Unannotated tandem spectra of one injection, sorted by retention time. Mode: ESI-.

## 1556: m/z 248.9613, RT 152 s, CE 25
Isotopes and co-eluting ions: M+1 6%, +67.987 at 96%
{"peakList": [[112.985, 100], [180.912, 13], [180.923, 9], [180.974, 3]]}

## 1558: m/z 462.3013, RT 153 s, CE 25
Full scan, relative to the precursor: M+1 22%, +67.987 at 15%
{"peakList": [[78.958, 5], [113.039, 3], [140.012, 11], [174.956, 12], [190.928, 5], [196.038, 25], [242.945, 4], [261.855, 3], [265.255, 6], [339.168, 4], [375.737, 3], [401.246, 6], [462.301, 100]]}

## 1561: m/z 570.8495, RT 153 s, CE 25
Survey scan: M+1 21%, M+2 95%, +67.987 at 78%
{"peakList": [[83.006, 8], [83.108, 7], [88.929, 11], [174.957, 25], [304.915, 100], [408.278, 9], [434.874, 23]]}

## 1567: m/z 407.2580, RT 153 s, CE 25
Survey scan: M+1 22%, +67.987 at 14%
{"peakList": [[78.958, 12], [110.984, 22], [167.011, 45], [239.238, 12], [270.888, 10], [276.917, 5], [302.818, 5], [313.070, 4], [339.206, 4], [339.267, 4], [361.249, 5], [407.259, 100]]}

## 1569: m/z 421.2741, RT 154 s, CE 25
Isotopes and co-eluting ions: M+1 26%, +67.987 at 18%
{"peakList": [[78.958, 5], [110.984, 12], [148.956, 17], [167.011, 31], [174.956, 10], [214.125, 9], [216.945, 31], [226.212, 4], [253.254, 8], [284.933, 15], [421.274, 100]]}

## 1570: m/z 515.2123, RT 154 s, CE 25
{"peakList": [[146.960, 4], [174.956, 98], [213.812, 8], [213.835, 8], [242.944, 54], [301.950, 9], [310.872, 9], [310.933, 6], [314.154, 6], [423.219, 100], [423.279, 8], [467.047, 5], [469.207, 78], [515.214, 14]]}

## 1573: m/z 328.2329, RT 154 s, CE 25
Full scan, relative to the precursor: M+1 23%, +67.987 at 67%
{"peakList": [[146.923, 21], [174.956, 46], [191.946, 100], [196.078, 10], [197.061, 15], [219.205, 12], [241.052, 18], [260.047, 12], [281.855, 14], [324.858, 11], [328.231, 19]]}

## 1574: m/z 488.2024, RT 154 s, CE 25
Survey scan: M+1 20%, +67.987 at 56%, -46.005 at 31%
{"peakList": [[87.901, 10], [170.100, 13], [174.956, 15], [203.923, 13], [216.945, 22], [217.904, 18], [284.933, 32], [306.003, 13], [435.751, 14], [442.196, 100]]}

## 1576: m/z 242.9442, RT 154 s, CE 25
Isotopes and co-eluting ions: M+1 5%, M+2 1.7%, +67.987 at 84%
{"peakList": [[146.961, 26], [174.956, 100]]}

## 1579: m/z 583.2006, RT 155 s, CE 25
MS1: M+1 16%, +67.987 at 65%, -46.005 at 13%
{"peakList": [[83.931, 10], [125.028, 7], [174.956, 87], [210.040, 7], [214.969, 12], [214.989, 16], [242.944, 71], [310.932, 21], [378.867, 15], [423.217, 44], [469.208, 100], [491.192, 10], [515.213, 54]]}

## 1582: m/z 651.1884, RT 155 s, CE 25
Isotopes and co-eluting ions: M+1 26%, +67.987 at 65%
{"peakList": [[76.987, 19], [132.913, 17], [174.956, 100], [242.945, 68], [310.932, 21], [319.356, 23], [358.710, 17], [378.863, 30], [432.418, 19], [469.209, 95], [491.194, 26], [515.216, 67], [537.194, 32]]}

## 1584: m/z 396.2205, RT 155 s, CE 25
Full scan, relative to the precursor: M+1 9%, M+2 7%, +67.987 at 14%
{"peakList": [[100.967, 90], [126.904, 22], [174.956, 33], [191.946, 100], [301.949, 15], [328.233, 49], [361.249, 13], [396.218, 74]]}

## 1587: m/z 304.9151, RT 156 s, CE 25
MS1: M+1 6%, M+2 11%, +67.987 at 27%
{"peakList": [[146.961, 16], [174.956, 100], [304.915, 3]]}

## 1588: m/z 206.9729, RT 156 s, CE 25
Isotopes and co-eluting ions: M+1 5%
{"peakList": [[118.992, 14], [162.983, 100], [206.973, 49]]}

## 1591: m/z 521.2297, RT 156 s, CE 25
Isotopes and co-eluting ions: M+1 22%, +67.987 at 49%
{"peakList": [[83.037, 9], [112.985, 84], [127.904, 8], [135.928, 10], [161.117, 9], [174.956, 22], [180.973, 19], [203.140, 11], [248.902, 11], [248.962, 29], [250.869, 9], [307.276, 19], [316.890, 27], [338.880, 14], [351.268, 90], [385.254, 100], [407.235, 48], [453.242, 74]]}

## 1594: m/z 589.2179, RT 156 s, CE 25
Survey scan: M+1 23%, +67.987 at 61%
{"peakList": [[112.985, 84], [128.035, 17], [133.155, 20], [174.956, 22], [180.974, 27], [215.844, 41], [248.962, 45], [304.916, 44], [307.277, 24], [316.889, 33], [351.267, 100], [385.254, 90], [407.239, 50], [453.239, 80]]}

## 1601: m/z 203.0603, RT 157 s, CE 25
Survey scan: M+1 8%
{"peakList": [[114.938, 10], [115.920, 2], [118.966, 10], [156.999, 7], [158.998, 5], [161.013, 100], [184.950, 2], [201.046, 3], [203.061, 22]]}

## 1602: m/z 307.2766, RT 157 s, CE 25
{"peakList": [[102.956, 35], [111.055, 6], [112.985, 4], [117.099, 2], [170.944, 3], [174.956, 11], [176.962, 3], [191.945, 2], [214.926, 6], [216.941, 3], [238.875, 4], [250.254, 7], [260.932, 8], [263.032, 2], [278.943, 7], [307.277, 100]]}

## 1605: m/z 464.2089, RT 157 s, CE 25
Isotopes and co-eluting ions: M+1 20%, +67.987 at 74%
{"peakList": [[100.967, 29], [132.867, 29], [174.955, 74], [191.947, 99], [203.881, 28], [214.178, 74], [243.052, 26], [328.231, 35], [396.221, 100], [404.489, 23]]}

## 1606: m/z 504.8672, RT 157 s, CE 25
{"peakList": [[96.959, 62], [164.927, 63], [174.956, 100], [214.216, 59], [214.236, 28], [216.944, 39], [232.915, 54], [249.195, 29], [413.193, 30], [459.179, 50]]}

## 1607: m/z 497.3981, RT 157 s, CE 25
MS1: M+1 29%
{"peakList": [[246.592, 57], [337.017, 62], [351.266, 100], [407.233, 61]]}

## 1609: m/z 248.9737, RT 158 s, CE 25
{"peakList": [[112.985, 83], [180.912, 13], [180.924, 7], [180.973, 2], [248.974, 100]]}

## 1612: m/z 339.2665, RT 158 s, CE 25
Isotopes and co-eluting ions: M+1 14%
{"peakList": [[92.984, 4], [112.984, 6], [126.905, 6], [157.000, 5], [163.113, 17], [270.890, 5], [295.276, 5], [339.269, 100]]}

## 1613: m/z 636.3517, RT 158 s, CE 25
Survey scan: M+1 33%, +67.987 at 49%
{"peakList": [[112.985, 100], [118.941, 7], [126.960, 7], [214.027, 21], [225.849, 7], [245.856, 6], [273.053, 6], [566.616, 8]]}

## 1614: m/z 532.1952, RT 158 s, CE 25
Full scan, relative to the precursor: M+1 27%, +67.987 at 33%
{"peakList": [[91.881, 27], [112.985, 34], [174.956, 44], [191.946, 67], [214.049, 52], [214.070, 66], [302.099, 30], [328.234, 34], [396.220, 100]]}

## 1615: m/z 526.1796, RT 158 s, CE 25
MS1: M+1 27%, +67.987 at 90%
{"peakList": [[125.159, 9], [174.956, 43], [191.947, 17], [279.153, 10], [321.909, 12], [412.186, 100], [458.193, 58], [517.179, 11]]}

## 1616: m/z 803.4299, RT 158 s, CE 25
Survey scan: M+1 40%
{"peakList": [[99.096, 23], [158.029, 34], [196.833, 24], [355.072, 30], [535.284, 28], [657.467, 100]]}

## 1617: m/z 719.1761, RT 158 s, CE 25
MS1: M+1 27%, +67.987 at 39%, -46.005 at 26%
{"peakList": [[112.985, 46], [174.956, 77], [214.094, 72], [242.945, 60], [310.935, 55], [338.149, 25], [344.821, 27], [469.207, 100], [491.192, 39], [515.215, 77]]}

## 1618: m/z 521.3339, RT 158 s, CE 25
{"peakList": [[101.024, 11], [112.985, 58], [133.050, 10], [161.045, 11], [180.972, 17], [196.775, 10], [248.961, 16], [307.276, 17], [316.892, 11], [351.267, 100], [385.254, 79], [407.238, 56], [453.242, 56], [475.225, 11]]}

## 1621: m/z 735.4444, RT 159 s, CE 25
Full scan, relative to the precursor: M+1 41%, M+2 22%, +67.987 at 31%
{"peakList": [[102.957, 5], [112.985, 10], [114.037, 25], [158.028, 14], [174.056, 14], [255.115, 48], [306.379, 6], [519.386, 9], [539.423, 38], [657.466, 100], [735.441, 6]]}

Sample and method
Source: Homo sapiens
MS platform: ABI Sciex 6600 TripleTOF
Genotype: circLARP2 knockout
Strain: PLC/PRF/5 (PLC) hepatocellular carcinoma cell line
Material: Cultured cells
Sample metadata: chromatography: HILIC; ACQUITY UPLC BEH Amide (100 x 2.1mm,1.7um)
Title: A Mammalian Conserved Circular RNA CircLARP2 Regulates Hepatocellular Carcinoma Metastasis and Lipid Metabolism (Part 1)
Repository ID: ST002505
